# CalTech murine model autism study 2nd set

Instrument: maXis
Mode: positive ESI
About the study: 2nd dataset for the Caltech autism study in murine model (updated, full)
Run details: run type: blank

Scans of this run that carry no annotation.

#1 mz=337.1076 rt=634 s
ProductMz	RA
80.9496	15
83.0443	16
86.0538	12
97.0994	14
111.0811	9
123.1156	9
139.0383	12
142.1216	26
163.1450	11
166.1312	9
175.1429	11
181.0581	7
194.1590	11
196.1622	5
241.1439	11
249.8891	11
250.2194	10
254.1815	18
265.0188	11
273.1194	11
283.1843	11
293.2089	10
294.6822	16
295.3222	16
303.3595	11
319.1980	11
319.2701	6
319.2995	27
320.3025	14
321.2811	6
322.6986	9
327.2764	10
331.2137	10
337.1064	100

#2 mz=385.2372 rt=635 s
ProductMz	RA
96.0875	3
100.0755	3
128.1050	2
133.0322	4
135.0501	3
137.1309	4
143.0124	9
150.0240	4
186.0688	2
196.9804	3
206.9821	3
207.1036	3
213.0874	3
267.2120	4
288.1362	5
296.3289	5
300.7981	3
303.1170	3
329.2411	3
335.2649	3
338.3429	12
339.3468	9
345.1962	5
347.2859	3
351.3074	3
352.2716	5
352.7975	3
360.3630	3
360.8106	3
363.9212	4
371.8075	3
372.8116	4
382.3982	4
383.2786	16
383.4073	3
385.2341	100

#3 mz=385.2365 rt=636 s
ProductMz	RA
128.0277	8
139.1134	5
141.0326	7
165.1073	5
192.9722	4
212.9509	5
221.1035	5
237.1478	4
241.1703	3
328.7974	5
330.3686	9
331.2094	4
338.3399	22
339.3349	8
353.2867	7
355.9865	6
360.2949	9
369.3406	4
371.7953	3
373.2549	7
381.7783	3
383.2796	32
385.2328	100

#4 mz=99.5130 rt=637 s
ProductMz	RA
83.0877	55
87.0038	35
88.0041	46
92.9479	15
95.8821	28
96.0076	19
97.0111	100
98.0071	40

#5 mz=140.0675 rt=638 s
ProductMz	RA
74.9537	9
98.9886	13
114.0826	5
115.9618	10
116.9736	24
118.9737	7
126.9673	12
133.9772	9
136.9644	7
140.0664	100

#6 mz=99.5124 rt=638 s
ProductMz	RA
79.0005	38
87.0028	44
95.9902	14
96.0122	29
97.0095	100
98.0084	46

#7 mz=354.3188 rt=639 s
ProductMz	RA
75.0265	5
77.0046	4
79.0200	2
85.1014	1
93.0359	3
95.0160	7
99.0607	1
107.0515	3
117.0734	10
121.0691	2
128.0912	1
131.0889	9
132.0915	1
135.0839	2
139.0877	1
139.1433	1
145.1035	2
147.0825	6
163.1141	2
166.1204	1
167.1246	1
225.2066	1
253.2878	1
295.2796	2
313.2320	1
313.2950	15
314.2952	3
329.2943	1
331.2237	3
331.3037	80
332.3047	23
333.3003	3
349.2747	2
349.3149	10
350.3158	3
354.3191	100

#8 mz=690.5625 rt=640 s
ProductMz	RA
77.0055	11
155.0216	10
164.0569	8
186.0861	8
198.1383	8
207.9693	10
213.0028	10
223.0974	18
313.2929	12
330.9556	8
331.3060	59
332.3015	8
354.2946	12
355.2900	16
366.7664	23
367.7728	12
368.7776	8
376.2754	8
510.2761	10
514.4045	10
514.9117	11
522.9153	18
523.4080	100
523.8630	9
523.9156	53
524.2552	9
524.4114	85
524.9129	85
525.4117	94
525.9100	42
526.4139	30
526.8392	8
526.9169	14
545.9214	11
546.4243	8
687.4874	10

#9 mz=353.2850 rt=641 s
ProductMz	RA
75.0253	7
77.0058	8
79.0215	2
93.0373	4
95.0152	7
97.1005	2
99.0634	2
107.0517	4
111.0630	2
113.0784	3
117.0720	13
121.0668	4
125.0667	2
125.1345	2
129.0744	2
131.0901	11
132.0914	2
135.0824	3
141.1084	2
143.0868	2
145.1037	4
147.0853	4
149.1015	3
167.1142	1
219.1750	2
295.2792	2
301.2545	2
310.1882	1
313.2916	15
314.2932	2
331.3028	91
332.3040	22
333.3142	2
349.3156	12
350.3143	2
353.2856	100

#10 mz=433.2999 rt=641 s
ProductMz	RA
124.0448	8
157.1234	12
161.1302	8
165.9886	7
171.0060	8
175.0033	8
179.0098	11
181.9333	11
194.9931	13
197.0138	20
198.9937	9
199.9965	8
213.0075	17
213.0600	7
214.9908	22
216.9893	9
223.1409	7
229.0070	26
230.0025	10
230.0958	9
231.0218	7
232.9756	7
235.2040	9
247.0134	21
248.0240	7
281.0990	20
317.0675	9
317.0966	20
375.2231	8
383.8108	8
389.1347	12
421.7791	8
428.1405	10
431.1449	10
431.2404	11
433.2967	100

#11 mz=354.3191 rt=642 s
ProductMz	RA
75.0266	3
77.0043	5
79.0207	2
93.0354	2
95.0151	7
96.0136	1
97.1036	1
98.1023	1
101.0402	1
113.0232	2
117.0734	8
127.0910	1
131.0896	5
135.0835	3
135.8269	1
145.1033	2
147.0823	4
161.0999	1
177.7970	1
178.7854	1
221.2147	1
251.2740	2
285.2593	1
311.2735	2
312.2743	1
313.2943	14
314.2956	2
329.2869	1
331.2399	1
331.3034	82
332.3048	20
333.3066	4
335.2939	1
349.3127	12
350.3124	3
354.3191	100

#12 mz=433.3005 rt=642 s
ProductMz	RA
132.9893	6
154.9866	8
155.0142	6
182.9967	9
185.0605	6
194.9972	18
196.9761	12
197.0108	7
198.0131	10
210.9927	10
214.0056	11
214.9879	18
215.0268	7
215.9924	6
216.9826	5
217.0100	6
225.0535	5
228.9988	25
231.0192	6
232.0175	8
232.9999	13
234.0017	6
247.0142	16
248.0224	8
253.1835	6
267.1549	9
268.0758	8
281.1042	10
285.0984	6
348.8271	6
391.2900	6
398.2443	6
407.3094	7
431.2479	16
431.3012	16
433.2995	100

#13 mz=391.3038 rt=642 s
ProductMz	RA
113.1326	6
119.9996	6
123.0382	7
127.1533	7
132.9647	7
175.0220	5
183.0448	7
188.1248	8
196.9626	6
210.1191	7
212.1282	6
215.0077	8
219.1543	6
221.1473	26
242.1495	6
247.1028	6
303.1278	7
343.1518	5
343.7844	7
350.2399	7
350.7780	13
353.2832	48
358.7733	7
359.2848	93
359.7833	37
359.9385	5
360.2864	6
360.7756	6
361.1567	7
368.2802	100
368.7801	38
369.2896	35
369.7896	5
377.3024	7
377.8117	11
379.7909	12

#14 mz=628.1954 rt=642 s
ProductMz	RA
137.0087	33
153.0040	26
167.0557	12
171.0142	79
172.0149	22
179.9958	10
185.9644	10
197.0658	10
223.0620	29
224.0683	15
225.0454	33
264.2637	14
285.0088	13
298.0869	9
299.0643	45
299.1691	9
300.0629	17
323.0344	9
330.7500	9
341.0232	9
355.0661	42
356.1046	10
359.0303	15
360.0337	12
371.1018	100
372.1189	9
373.1106	26
374.1125	10
391.3054	28
440.3240	10
445.1174	18
447.1657	9
528.1909	9
614.1308	11
625.0698	10
625.8679	9

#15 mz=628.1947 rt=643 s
ProductMz	RA
99.0822	7
121.0154	9
137.0070	13
139.0203	7
153.0029	10
155.0187	20
156.0188	10
171.0148	100
189.0809	8
223.0683	24
225.0435	32
226.0514	15
281.0511	26
285.0131	16
299.0693	26
300.0665	10
301.0571	9
303.0290	8
355.0707	33
356.0727	27
357.0686	13
359.0215	8
360.0269	9
370.9804	8
371.1014	84
372.1035	25
373.0591	9
373.0960	24
375.0996	8
391.3048	19
392.3071	13
428.9922	8
445.1256	27
446.1007	8
447.1205	8
625.4107	7

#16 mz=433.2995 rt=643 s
ProductMz	RA
136.0437	11
136.9895	13
155.0183	11
157.0032	13
173.0248	11
181.9787	14
193.0900	13
195.0000	19
196.9675	17
197.0111	22
198.0100	31
198.9914	25
213.0042	87
217.0061	22
227.1066	14
228.9911	15
229.9878	14
231.0488	11
232.9946	35
233.8986	13
248.9880	11
268.0248	11
268.0879	19
281.1072	21
291.7947	15
299.0875	14
315.0771	15
321.7045	14
363.2494	15
389.8559	14
393.2085	15
408.0365	14
409.2898	12
411.2901	11
431.2865	17
433.2968	100

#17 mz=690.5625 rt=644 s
ProductMz	RA
101.0955	13
117.0714	12
117.0922	45
131.0917	11
157.1053	13
175.1303	25
215.1456	20
233.1764	28
244.1683	19
266.9982	17
273.1826	10
292.2203	11
302.2126	12
331.3005	26
349.3188	12
354.2853	12
365.9088	13
367.2720	18
375.7655	11
376.2812	15
503.3573	11
514.4084	11
522.9156	28
523.4115	57
523.8677	15
523.9146	78
524.3753	21
524.4159	100
524.9135	79
525.4129	78
525.9147	46
526.4066	13
526.9214	15
544.9326	11
545.3702	18
545.4304	11

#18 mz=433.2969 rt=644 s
ProductMz	RA
82.0728	5
119.0855	5
169.0406	9
172.9899	9
178.9673	5
180.9781	8
181.9847	7
188.0331	5
192.9846	6
195.9936	5
196.9801	6
197.0102	41
212.9332	6
213.0036	23
215.0105	7
229.0002	14
230.0032	6
232.9899	6
247.0080	8
248.9909	5
267.0881	8
268.0983	5
281.0683	7
281.1071	14
283.0838	13
285.0970	6
303.0885	10
352.1981	5
409.2760	6
426.6581	5
430.2831	6
431.1819	5
431.2315	7
431.2866	14
431.3443	7
433.2995	100

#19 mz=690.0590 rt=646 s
ProductMz	RA
81.0312	11
99.0794	19
117.0913	75
153.0038	12
171.0133	14
175.1335	53
177.1410	12
186.1239	34
215.1445	38
226.9456	11
233.1690	32
244.1712	20
266.9988	11
273.1829	25
291.2205	25
313.2904	12
331.3055	24
332.3069	22
353.2888	16
354.2884	31
355.2855	27
356.2727	23
366.7764	28
372.2448	11
389.2681	17
407.3179	11
522.9107	38
523.4155	70
523.9100	50
524.4077	100
524.9177	48
525.4133	33
525.9011	29
526.3962	19
603.4056	11
688.4802	11

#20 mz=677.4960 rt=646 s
ProductMz	RA
95.0539	9
115.0748	13
117.0911	100
135.1127	7
146.1117	7
175.1315	85
176.1357	16
204.1553	19
205.1557	8
221.1446	6
224.1751	7
233.1733	41
233.9784	6
242.1438	17
251.1588	6
291.2143	21
350.2744	8
351.0274	7
351.2816	6
353.2849	21
359.2838	52
360.2840	7
363.3071	6
368.2884	34
368.7995	20
369.7929	6
398.2527	6
515.4224	52
515.6529	6
515.9224	33
516.4261	12
516.6871	9
516.9387	8
524.4324	11
525.4195	6
675.3645	8

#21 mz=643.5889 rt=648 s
ProductMz	RA
118.9972	1
121.0134	6
122.0158	1
137.0096	14
139.0003	2
139.0224	1
153.0038	11
154.0023	2
155.0198	10
156.9989	1
157.0139	1
171.0149	44
172.0151	4
173.0127	4
173.0353	1
205.1165	1
207.0858	3
229.8654	1
290.7435	1
352.1516	1
373.2964	1
391.2344	1
391.3071	26
392.3065	9
393.2977	1
393.3283	2
407.3082	1
469.9886	1
475.1891	2
583.9937	1
600.4834	1
637.3914	1
641.4435	2
641.4802	3
641.9285	1
643.5880	100

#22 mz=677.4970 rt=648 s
ProductMz	RA
101.0964	5
108.0861	4
115.0751	5
117.0922	99
118.0960	8
137.1092	7
146.1142	9
174.1199	6
175.1329	100
204.1545	43
224.1420	5
233.1464	9
233.1748	43
234.1764	8
234.1908	8
242.1519	8
262.1979	21
291.2173	23
292.2211	6
349.2551	10
350.2752	10
351.9648	5
353.2906	10
359.2870	11
359.7835	7
368.2833	28
368.7878	21
387.2736	5
407.3098	6
465.3536	5
508.9426	7
515.4238	30
515.9229	33
516.4321	12
581.4398	5
677.4946	6

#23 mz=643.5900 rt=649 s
ProductMz	RA
81.0311	1
119.0866	1
121.0140	2
135.1206	1
137.0089	7
138.0110	2
139.0069	1
140.0676	1
145.1005	1
153.0045	12
154.0020	2
155.0191	9
156.0328	1
171.0144	30
171.9935	1
172.0152	2
173.0131	3
189.0219	2
204.1593	1
227.1260	1
319.0287	1
389.2913	1
391.1184	1
391.3054	18
392.3111	6
393.3088	2
423.3591	1
452.4506	1
473.0358	1
495.3187	1
607.4804	1
625.5831	1
640.4088	1
640.9968	1
641.4811	3
643.5871	100

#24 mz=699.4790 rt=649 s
ProductMz	RA
117.0896	8
157.1043	2
175.1328	6
225.0499	2
233.1671	2
285.0118	3
297.0730	2
299.0629	4
331.2267	2
355.0716	2
367.2873	2
369.2813	3
371.0976	4
405.8391	1
429.0927	5
445.1219	3
447.3248	2
527.3666	2
538.4230	2
545.3654	2
679.1904	2
688.4819	6
688.9860	2
696.8488	2
697.0031	18
697.3911	2
697.4909	12
697.5601	2
699.4775	100

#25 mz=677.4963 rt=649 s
ProductMz	RA
87.0395	6
97.0623	7
99.0810	14
101.0967	10
115.0725	12
117.0905	100
118.0962	11
146.1127	20
157.1158	6
171.0137	6
173.1148	13
175.1329	90
204.1541	34
232.1355	8
233.1442	12
233.1753	64
234.1756	10
251.1550	7
262.2009	7
291.2239	10
291.7220	10
292.2207	7
320.2358	7
349.2616	13
353.2906	10
359.2886	20
368.2869	35
368.8000	10
369.2880	7
408.2963	6
508.9439	7
515.4261	40
515.9303	18
516.4277	9
597.9476	9
642.4079	8

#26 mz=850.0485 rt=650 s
ProductMz	RA
212.1504	5
221.1529	3
223.1026	3
238.9745	4
242.1497	4
245.9511	4
267.0015	3
313.0185	4
320.9147	4
320.9984	3
350.2728	6
350.6726	4
355.0720	6
359.2786	6
359.7864	17
359.9872	4
368.2497	3
368.2830	23
368.7211	3
368.7892	18
369.2952	5
399.7318	3
415.0493	3
515.4243	14
515.9215	16
516.4324	16
517.4324	4
522.4131	4
563.9889	4
641.0528	3
675.9876	13
696.0005	3
807.9069	3
807.9983	100
809.0085	10
850.0460	20

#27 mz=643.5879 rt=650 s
ProductMz	RA
121.0127	5
137.0084	5
139.0244	1
140.0695	2
153.0039	11
155.0176	7
156.0221	1
171.0150	41
172.0133	7
173.0091	3
200.1107	1
283.1141	1
284.1408	1
293.2168	1
311.2208	1
314.1680	1
361.2048	1
361.2461	1
391.3052	21
392.3095	7
393.3077	2
394.3091	1
407.2365	1
407.3096	1
415.1767	1
475.2056	1
479.2668	1
502.3396	1
517.9200	1
589.1017	1
609.3126	1
625.6054	1
637.5166	1
640.4981	1
641.4713	5
643.5883	100

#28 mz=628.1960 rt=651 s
ProductMz	RA
121.0175	14
121.0598	10
137.0094	46
153.0056	17
155.0196	26
157.0175	9
171.0138	100
172.0179	21
184.0772	8
209.0113	8
223.0658	68
225.0422	76
227.0438	12
228.0202	13
282.0534	11
284.8900	10
285.0116	22
285.9877	12
286.0288	13
299.0617	61
300.0550	9
300.9577	10
301.0547	10
303.0152	13
355.0696	51
359.0306	20
371.1016	80
372.0968	33
373.1012	18
388.2576	10
391.3143	29
392.3154	9
430.1012	9
445.1300	19
612.3538	8
614.4166	10

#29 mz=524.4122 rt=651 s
ProductMz	RA
93.0328	9
95.0854	11
141.0020	13
155.9834	11
160.0218	10
161.0096	13
177.1723	11
193.0695	10
209.0986	13
222.1067	10
226.9558	20
227.9641	11
233.2253	11
237.1101	11
238.9667	21
253.0853	11
266.9928	10
268.1930	11
269.0027	12
290.1323	11
291.9330	11
292.9625	11
313.2919	24
331.3038	29
342.9676	10
344.9897	10
358.0390	12
366.7584	16
378.2726	14
388.2244	10
445.1834	10
450.7401	10
505.3193	14
522.4437	20
522.5986	100
524.4156	69

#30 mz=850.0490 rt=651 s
ProductMz	RA
87.0371	3
182.0850	3
232.9265	4
236.9622	4
285.0089	3
319.9293	5
339.9348	6
350.2748	6
359.2810	25
359.7818	11
360.2849	6
361.2820	7
368.2844	16
368.7846	9
369.2935	7
370.7827	3
371.1674	4
371.7833	3
372.1004	4
515.3804	3
515.4214	14
515.9183	8
515.9476	8
516.4225	11
516.9242	7
519.6986	3
583.9673	6
599.3649	3
627.2822	3
675.9653	4
805.5211	3
807.9988	100
809.0013	21
810.0208	5
846.5652	6
850.0437	42

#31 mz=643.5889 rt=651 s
ProductMz	RA
118.9933	1
121.0143	7
137.0089	10
138.0096	2
139.0058	2
140.0265	2
153.0042	17
154.0045	3
155.0186	11
156.0229	1
157.0199	2
171.0145	46
172.0152	3
173.0098	2
173.0372	1
195.0709	1
203.1266	1
212.2106	1
254.9934	1
289.1385	1
309.1855	1
339.2518	1
391.2425	1
391.3084	29
392.2723	1
392.3078	9
393.3092	2
407.2992	2
445.2361	1
449.9310	1
625.5749	1
625.7878	1
632.7796	1
641.4796	4
641.6164	1
643.5890	100

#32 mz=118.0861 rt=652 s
ProductMz	RA
93.9416	2
118.0857	100

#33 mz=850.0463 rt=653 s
ProductMz	RA
87.0410	5
149.0248	4
152.9986	4
207.1347	4
213.1447	4
221.1553	4
245.9396	7
274.1129	5
319.9280	5
359.2872	9
360.2807	6
368.2841	19
368.7852	16
369.2921	10
403.8736	4
515.4235	20
515.7839	5
515.9278	41
516.4208	24
516.9227	11
517.9238	7
523.2021	4
523.4194	5
543.9667	5
563.9636	8
568.4484	4
595.4752	4
620.9740	5
636.0035	4
675.9832	17
808.0023	100
809.0031	26
810.0164	5
846.5632	6
848.5031	4
850.0440	49

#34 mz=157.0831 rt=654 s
ProductMz	RA
74.9301	31
85.0257	26
92.9474	24
115.9650	52
130.9809	33
133.9782	48
137.9557	26
157.0826	100

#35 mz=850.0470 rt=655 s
ProductMz	RA
212.1483	3
251.1591	4
270.9208	3
274.0974	4
299.0796	6
359.2769	5
359.7769	4
360.2892	6
368.2874	14
368.7863	9
369.2918	4
369.7929	6
371.1006	4
375.7836	4
377.7994	3
418.3843	4
431.9568	4
451.9535	6
503.1831	3
515.4181	11
515.9266	14
516.4351	4
516.9259	5
517.9133	5
524.4191	8
543.9675	7
561.9714	5
563.9659	4
635.8182	5
675.9043	4
675.9816	13
693.9589	4
731.8102	4
808.0018	100
809.0066	10
850.0444	31

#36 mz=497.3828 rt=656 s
ProductMz	RA
105.0698	2
123.0396	2
140.0517	2
140.0699	4
153.0030	2
171.0059	2
206.9206	2
210.1084	4
211.0154	2
231.1396	2
241.9977	2
253.1000	2
269.1670	2
284.2734	2
291.0367	3
324.1650	2
335.8616	1
389.2403	2
393.7228	2
404.1135	1
405.2662	2
429.8964	2
437.1396	1
439.2932	1
442.2158	2
443.3115	1
474.3899	2
475.3876	3
477.4051	1
488.6898	1
494.2278	2
494.3684	2
495.1740	2
495.2439	2
495.3427	2
497.3847	100

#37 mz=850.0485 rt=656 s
ProductMz	RA
204.1433	7
242.1496	6
248.9205	10
272.9412	6
291.9392	4
296.9616	3
297.0901	3
341.3035	3
359.2886	12
359.7861	10
368.2950	10
368.7886	15
369.2979	4
372.0980	3
420.2532	4
431.9488	6
515.4326	18
515.9293	14
516.4310	14
516.9317	5
519.9495	4
537.4459	4
563.9709	7
655.9885	4
675.3269	4
675.9817	18
693.9926	5
807.9318	11
808.0023	100
809.0064	20
809.9853	7
810.3970	4
846.6309	5
847.5595	6
848.5402	4
850.0510	41

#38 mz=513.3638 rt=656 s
ProductMz	RA
140.0691	13
141.0017	10
221.1465	13
233.1516	16
234.9705	10
250.1291	14
271.8681	13
274.9168	11
282.2517	10
283.1717	11
301.9513	10
302.0916	12
317.1228	11
317.9308	11
328.1750	16
350.7971	17
351.2674	11
354.0810	13
355.1657	12
359.2825	16
360.7966	18
363.2013	13
367.2756	10
368.2309	19
368.2956	67
368.7917	12
369.2756	11
379.8002	23
381.9232	11
400.7643	14
439.3285	10
455.3562	11
472.2325	14
505.3582	16
511.2847	20
511.3615	100

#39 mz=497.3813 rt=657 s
ProductMz	RA
80.0498	3
152.1548	2
171.0146	4
172.0155	5
172.9872	2
208.1725	3
208.9590	2
216.9848	2
218.9771	3
239.1106	2
240.0243	2
240.2571	2
245.1068	3
248.0155	2
263.2301	2
275.9628	1
291.2973	2
387.0840	2
387.2680	2
417.3644	3
421.3082	1
451.3547	2
457.4162	2
460.3838	1
468.5134	1
469.1891	3
475.4153	2
476.3867	2
477.3932	3
483.3383	2
490.1427	2
494.3021	2
495.1194	3
495.4773	2
497.3839	100

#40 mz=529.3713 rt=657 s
ProductMz	RA
169.9825	8
188.0498	13
191.0237	6
203.0492	7
203.1791	7
204.0499	7
207.0139	14
207.0959	8
215.0479	7
216.0527	7
233.0567	6
240.1281	6
257.1078	7
265.9886	9
271.1661	8
271.8596	6
276.9298	6
277.9968	9
287.1098	22
294.1475	7
306.0385	8
308.0768	7
313.2635	11
348.9183	10
358.0301	7
387.1953	7
399.7623	9
447.2258	6
455.3022	36
473.3380	7
483.3402	7
526.3419	14
526.9195	7
527.2928	6
527.3562	59
529.3638	100
